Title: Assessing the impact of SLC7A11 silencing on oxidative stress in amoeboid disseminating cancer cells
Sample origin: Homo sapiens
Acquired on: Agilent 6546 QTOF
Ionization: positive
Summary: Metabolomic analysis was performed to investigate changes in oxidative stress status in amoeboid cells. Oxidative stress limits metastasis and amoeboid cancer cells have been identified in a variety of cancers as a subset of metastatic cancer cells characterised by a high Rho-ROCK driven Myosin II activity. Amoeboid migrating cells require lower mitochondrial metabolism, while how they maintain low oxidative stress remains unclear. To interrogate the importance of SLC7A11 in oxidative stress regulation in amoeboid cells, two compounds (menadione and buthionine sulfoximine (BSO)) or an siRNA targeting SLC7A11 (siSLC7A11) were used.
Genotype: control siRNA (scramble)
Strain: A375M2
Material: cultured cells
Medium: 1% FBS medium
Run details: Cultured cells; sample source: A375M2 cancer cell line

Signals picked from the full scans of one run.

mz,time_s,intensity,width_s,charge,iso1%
343.233,228,1.2e4,6,1,20
224.906,228,1.1e4,34,-,-
107.073,228,5.6e3,10,-,-
264.898,229,1.4e4,33,-,-
334.876,229,6.7e3,24,-,-
356.858,229,6.7e3,18,-,-
348.939,229,6.6e3,10,-,-
370.921,229,6.5e3,15,-,-
106.065,230,2.0e4,11,-,-
440.861,230,1.1e4,36,-,-
123.068,230,1.0e4,10,-,-
312.894,230,6.4e3,28,-,-
236.909,231,6.3e3,33,-,-
203.052,232,9.2e3,28,-,-
130.050,235,1.9e4,10,-,-
241.079,235,9.0e3,9,-,-
331.997,236,9.6e3,13,-,-
280.091,237,1.2e4,32,1,17
162.050,237,5.4e3,28,-,-
221.018,238,6.2e3,25,-,-
203.223,241,5.5e3,28,-,-
121.051,244,1.1e4,24,-,-
102.943,244,7.8e3,16,-,-
450.813,244,6.4e3,25,-,-
426.990,244,5.9e3,25,-,-
278.906,245,9.2e3,19,-,-
302.892,245,9.1e3,20,-,-
923.009,245,8.6e3,30,-,-
198.940,246,2.4e4,25,1,15
456.827,246,1.2e4,29,-,-
298.870,246,1.1e4,12,-,-
420.856,246,1.0e4,34,-,-
117.931,246,6.3e3,14,-,-
450.017,246,6.0e3,13,-,-
116.941,247,1.4e4,17,-,-
102.925,248,1.6e4,16,-,-
218.889,248,1.2e4,28,-,-
180.930,248,1.1e4,30,1,21
428.036,248,5.8e3,15,-,-
442.837,248,5.2e3,32,-,-
610.812,250,5.6e3,11,-,-
296.917,250,5.3e3,27,-,-
428.829,251,1.4e4,19,-,-
246.934,251,1.4e4,30,-,-
258.882,251,1.1e4,30,-,-
610.806,251,6.8e3,25,-,-
228.924,251,6.7e3,14,-,-
414.839,252,8.9e3,23,-,-
196.917,252,7.7e3,29,-,-
943.989,252,5.7e3,20,-,-
368.875,254,1.2e4,5,-,-
182.964,254,1.0e4,6,-,-
128.985,254,6.0e3,8,-,-
354.887,254,5.9e3,9,-,-
304.949,254,5.2e3,16,-,-
220.019,255,2.7e4,5,-,-
352.909,255,2.5e4,6,-,-
411.947,255,1.4e4,8,1,35
139.024,255,1.3e4,7,-,-
314.951,255,9.5e3,7,-,-
242.001,255,8.0e3,6,-,-
202.180,255,6.8e3,6,-,-
433.928,255,6.5e3,7,-,-
132.957,255,6.1e3,6,-,-
351.994,255,6.0e3,4,-,-
176.947,255,5.9e3,8,-,-
395.968,255,5.5e3,7,-,-
138.973,255,5.4e3,5,-,-
283.212,256,2.6e4,5,1,15
192.998,256,1.5e4,6,-,-
170.012,256,1.5e4,7,-,-
214.011,256,1.1e4,5,-,-
254.998,256,1.1e4,5,-,-
292.957,256,9.1e3,7,-,-
211.008,256,9.0e3,5,-,-
209.129,256,8.8e3,10,-,-
109.991,256,8.6e3,6,-,-
375.977,256,8.4e3,7,-,-
373.084,256,6.9e3,4,-,-
137.047,256,5.3e3,6,-,-
406.028,257,1.8e4,5,-,-
241.079,257,1.6e4,5,-,-
272.160,257,1.6e4,6,-,-
396.896,257,1.2e4,33,-,-
167.019,257,1.1e4,5,-,-
316.940,257,1.0e4,5,-,-
219.097,257,9.8e3,4,-,-
100.011,257,9.8e3,6,-,-
389.049,257,8.8e3,6,-,-
390.052,257,8.6e3,6,-,-
116.034,257,7.8e3,5,-,-
385.073,257,7.7e3,8,-,-
373.987,257,7.3e3,7,-,-
428.010,257,6.7e3,4,-,-
248.031,257,6.3e3,6,-,-
154.034,257,6.3e3,11,-,-
144.102,257,6.2e3,5,-,-
262.128,257,5.8e3,5,-,-
105.044,257,5.5e3,7,-,-
107.073,257,5.4e3,5,-,-
106.065,258,2.6e4,6,-,-
158.154,258,2.2e4,6,-,-
363.092,258,1.8e4,7,1,21
423.007,258,1.6e4,4,-,-
123.067,258,1.1e4,7,-,-
105.000,258,1.0e4,11,-,-
407.030,258,1.0e4,4,-,-
230.988,258,9.4e3,6,-,-
341.110,258,9.0e3,6,-,-
434.942,258,9.0e3,7,-,-
110.071,258,8.9e3,9,-,-
451.004,258,7.7e3,8,-,-
368.973,258,7.4e3,6,-,-
464.063,258,7.1e3,5,-,-
392.956,258,7.1e3,4,-,-
374.915,258,7.1e3,29,-,-
258.979,258,7.1e3,8,-,-
313.064,258,6.7e3,6,-,-
230.981,258,6.7e3,7,-,-
444.989,258,6.1e3,4,-,-
450.908,258,5.8e3,7,-,-
456.924,258,5.4e3,8,-,-
269.110,258,5.4e3,7,-,-
430.902,258,5.2e3,8,-,-
138.066,259,2.2e4,8,-,-
481.042,259,1.9e4,5,1,19
241.154,259,1.6e4,11,-,-
428.926,259,1.6e4,7,-,-
449.013,259,1.1e4,10,-,-
111.007,259,9.4e3,6,-,-
405.026,259,7.8e3,6,-,-
444.891,259,7.7e3,6,-,-
116.089,259,7.1e3,10,-,-
465.066,259,6.6e3,4,-,-
503.024,259,5.9e3,4,-,-
139.002,259,5.8e3,5,-,-
183.112,259,5.6e3,11,-,-
124.990,259,5.4e3,5,-,-
140.016,259,5.3e3,8,-,-
509.040,259,5.2e3,4,-,-
186.021,260,1.9e4,8,-,-
250.037,260,1.1e4,7,-,-
470.994,260,1.1e4,10,-,-
424.101,260,1.0e4,9,1,25
204.032,260,1.0e4,8,-,-
241.117,260,1.0e4,19,-,-
492.978,260,8.9e3,13,-,-
112.021,260,8.4e3,8,-,-
272.019,260,8.3e3,8,-,-
284.007,260,5.8e3,11,-,-
662.920,260,5.7e3,11,-,-
122.060,260,5.4e3,8,-,-
486.961,261,1.7e4,12,1,21
449.004,261,1.1e4,10,1,29
156.077,261,1.1e4,9,-,-
450.991,261,9.3e3,10,-,-
311.006,261,7.7e3,10,-,-
508.944,261,6.6e3,10,-,-
539.078,261,5.7e3,7,-,-
273.038,262,2.5e4,11,1,28
289.027,262,1.0e4,9,-,-
640.941,262,6.5e3,12,-,-
304.988,262,5.3e3,9,-,-
418.058,263,1.2e4,9,1,20
524.191,263,9.2e3,18,-,-
523.110,263,6.1e3,8,-,-
167.996,264,1.8e4,10,-,-
217.013,264,1.8e4,11,-,-
214.002,264,9.1e3,8,-,-
257.056,264,7.4e3,10,-,-
402.081,264,6.5e3,8,-,-
224.906,264,6.3e3,54,-,-
235.074,264,6.3e3,10,-,-
215.102,264,6.3e3,12,-,-
125.071,264,5.4e3,19,-,-
140.002,265,1.5e4,9,-,-
174.013,265,1.2e4,7,-,-
365.941,265,1.1e4,9,-,-
327.982,265,1.1e4,8,-,-
381.907,265,9.8e3,8,-,-
297.038,265,9.3e3,6,-,-
198.024,265,6.5e3,8,-,-
253.064,265,6.1e3,11,-,-
349.964,265,6.0e3,8,-,-
396.881,265,5.6e3,7,-,-
121.991,266,1.3e4,9,-,-
502.926,266,7.2e3,12,-,-
143.117,267,8.4e3,21,-,-
387.924,267,6.6e3,9,-,-
127.086,267,6.5e3,17,-,-
280.092,267,6.4e3,12,-,-
368.075,267,5.7e3,7,-,-
173.092,267,5.6e3,14,-,-
245.050,268,2.0e4,13,1,13
143.081,268,1.3e4,19,-,-
101.071,268,1.1e4,18,-,-
100.039,268,8.0e3,16,-,-
414.996,269,2.1e4,14,1,14
436.978,269,1.1e4,13,-,-
239.033,269,9.9e3,12,-,-
196.916,269,8.3e3,9,-,-
452.944,269,6.9e3,12,-,-
401.009,269,5.4e3,13,-,-
458.960,269,5.4e3,12,-,-
239.042,271,6.7e3,13,-,-
590.960,271,5.6e3,10,-,-
153.102,272,7.4e3,18,-,-
158.969,273,6.6e3,41,-,-
264.898,273,6.1e3,79,-,-
214.927,277,1.4e4,9,-,-
396.892,277,8.6e3,10,-,-
376.905,277,7.0e3,11,-,-
218.889,279,1.4e4,142,-,-
258.881,279,1.0e4,140,-,-
632.788,279,7.4e3,143,-,-
456.826,280,1.1e4,142,-,-
959.963,280,1.0e4,72,-,-
923.008,280,5.2e3,20,-,-
590.803,281,5.9e3,28,-,-
278.906,286,1.2e4,144,-,-
176.980,286,6.6e3,33,-,-
304.886,289,6.4e3,55,-,-
186.094,289,6.2e3,10,-,-
434.844,290,1.9e4,147,-,-
226.897,293,5.9e3,66,-,-
196.916,294,1.2e4,24,-,-
136.931,294,9.9e3,91,-,-
552.857,294,5.8e3,42,-,-
212.053,296,7.3e3,26,-,-
380.867,297,5.3e3,85,-,-
118.928,298,7.3e3,142,-,-
236.909,299,5.7e3,32,-,-
345.061,300,9.6e3,54,1,26
366.040,300,5.4e3,35,-,-
253.079,301,1.6e4,42,-,-
112.050,303,6.3e3,53,-,-
394.840,304,5.5e3,13,-,-
302.891,305,1.3e4,144,-,-
212.879,307,6.7e3,83,-,-
180.930,309,2.3e4,140,-,-
230.890,309,1.3e4,88,-,-
214.927,311,2.0e4,32,-,-
140.950,311,1.4e4,146,-,-
398.874,312,1.3e4,185,-,-
552.856,312,6.7e3,110,-,-
396.889,313,8.3e3,19,-,-
198.962,313,5.6e3,42,-,-
654.767,313,5.2e3,67,-,-
414.840,314,1.3e4,141,-,-
626.771,314,7.8e3,135,-,-
406.853,314,6.4e3,140,-,-
314.878,314,5.4e3,44,-,-
231.097,316,8.4e3,41,-,-
376.893,317,2.0e4,229,-,-
352.339,320,1.3e4,156,-,-
923.009,321,5.9e3,47,-,-
304.949,322,1.1e4,14,-,-
590.803,322,7.7e3,123,-,-
326.930,322,6.7e3,14,-,-
110.975,322,6.2e3,13,-,-
342.896,323,8.2e3,15,-,-
943.988,323,7.0e3,47,-,-
376.905,323,5.6e3,17,-,-
288.971,323,5.3e3,12,-,-
348.912,323,5.2e3,13,-,-
535.986,324,7.0e3,63,-,-
395.990,325,6.0e3,9,-,-
396.885,327,9.2e3,34,-,-
233.891,327,6.0e3,49,-,-
271.916,328,6.2e3,82,-,-
214.927,329,2.0e4,13,-,-
396.892,330,7.9e3,11,-,-
252.143,330,5.9e3,72,-,-
372.871,333,9.8e3,141,-,-
270.875,336,5.4e3,38,-,-
200.937,337,7.4e3,132,-,-
196.916,338,1.4e4,45,-,-
394.851,338,6.2e3,78,-,-
642.738,338,5.4e3,72,-,-
121.051,339,2.2e4,107,-,-
588.824,339,1.0e4,224,-,-
418.867,339,6.3e3,14,-,-
327.079,340,9.7e3,84,-,-
252.865,343,8.1e3,58,-,-
198.037,343,5.3e3,13,-,-
107.049,348,1.3e4,32,-,-
395.991,348,7.3e3,36,-,-
124.047,349,1.3e4,46,-,-
510.826,349,6.8e3,90,-,-
214.927,350,1.9e4,17,-,-
110.008,350,8.4e3,105,-,-
233.891,350,5.4e3,22,-,-
943.995,351,5.5e3,13,-,-
922.007,352,2.6e4,140,-,-
118.065,353,1.0e4,43,-,-
137.059,354,7.8e3,46,-,-
154.965,355,1.9e4,14,-,-
105.044,355,1.2e4,36,-,-
109.064,355,7.4e3,46,-,-
104.052,355,6.5e3,15,-,-
136.083,356,1.7e4,53,-,-
123.051,356,1.1e4,50,-,-
133.031,356,9.1e3,13,-,-
150.058,356,7.6e3,13,-,-
923.009,356,7.2e3,78,-,-
396.884,357,7.7e3,19,-,-
270.975,357,5.8e3,9,-,-
368.875,358,2.0e4,15,1,11
352.898,358,1.2e4,13,1,20
103.054,358,9.8e3,45,-,-
314.950,358,8.2e3,16,1,32
632.790,358,5.9e3,9,-,-
550.867,358,5.3e3,65,-,-
110.975,359,2.5e4,14,-,-
352.909,359,1.9e4,14,-,-
204.063,359,9.8e3,47,-,-
136.024,359,6.0e3,15,-,-
354.886,359,5.6e3,17,-,-
121.064,360,1.8e4,47,-,-
166.058,361,7.6e3,42,-,-
610.806,364,9.2e3,140,-,-
444.799,364,5.5e3,57,-,-
296.916,365,5.9e3,56,-,-
226.044,366,6.0e3,15,-,-
218.910,367,8.5e3,137,-,-
604.791,370,1.2e4,140,-,-
126.936,371,1.1e4,71,-,-
118.947,371,9.0e3,35,-,-
311.312,371,5.7e3,79,-,-
129.138,373,6.8e3,41,-,-
289.016,375,1.8e4,14,-,-
196.916,375,1.4e4,57,-,-
410.818,375,8.4e3,137,-,-
654.770,375,5.5e3,54,-,-
295.033,376,1.1e4,15,-,-
396.885,376,7.0e3,13,-,-
117.931,377,1.2e4,131,-,-
464.979,377,7.8e3,15,-,-
273.038,377,6.4e3,14,-,-
152.037,377,5.3e3,16,-,-
251.069,378,1.6e4,14,-,-
273.051,378,1.6e4,14,1,13
959.963,379,9.2e3,37,-,-
450.811,382,1.3e4,45,-,-
298.870,384,1.7e4,47,-,-
272.160,385,6.6e3,18,-,-
150.055,385,6.0e3,17,-,-
320.852,385,5.3e3,44,-,-
199.941,387,6.6e3,137,-,-
176.980,388,7.4e3,129,-,-
396.899,388,6.0e3,4,-,-
376.906,388,5.7e3,10,-,-
510.827,389,6.6e3,39,-,-
648.753,390,6.7e3,49,-,-
314.878,390,5.4e3,55,-,-
418.870,391,6.3e3,13,-,-
394.852,392,6.6e3,68,-,-
216.897,393,5.6e3,30,-,-
158.969,395,8.5e3,124,-,-
228.923,396,7.8e3,148,-,-
304.886,396,6.9e3,49,-,-
123.055,396,5.9e3,15,-,-
374.904,399,1.9e4,151,-,-
566.844,400,1.7e4,144,-,-
252.144,400,5.4e3,40,-,-
214.927,401,1.8e4,19,-,-
352.934,401,6.1e3,54,-,-
246.934,402,2.6e4,162,-,-
113.071,402,1.0e4,15,-,-
201.087,402,8.3e3,18,-,-
396.885,402,6.6e3,7,-,-
567.930,402,6.5e3,27,1,25
244.945,402,5.9e3,44,-,-
223.068,403,1.3e4,14,-,-
545.948,403,1.1e4,33,1,18
198.962,403,5.8e3,83,-,-
721.914,403,5.3e3,31,-,-
508.002,405,1.1e4,23,-,-
529.983,405,7.1e3,43,-,-
564.048,407,1.4e4,4,-,-
127.072,407,8.5e3,36,-,-
119.035,407,8.4e3,8,-,-
406.944,408,2.5e4,5,-,-
112.050,408,2.5e4,4,-,-
215.016,408,2.4e4,5,-,-
428.036,408,2.2e4,4,-,-
686.097,408,2.1e4,4,-,-
465.207,408,2.1e4,4,-,-
271.126,408,2.1e4,4,-,-
269.110,408,2.0e4,7,1,22
542.067,408,1.6e4,4,-,-
266.111,408,1.3e4,4,-,-
102.127,408,1.3e4,4,-,-
150.055,408,1.2e4,4,-,-
465.982,408,1.2e4,4,-,-
226.068,408,1.0e4,5,-,-
580.015,408,9.9e3,4,-,-
225.084,408,9.8e3,4,-,-
228.083,408,9.8e3,5,-,-
204.122,408,8.4e3,3,-,-
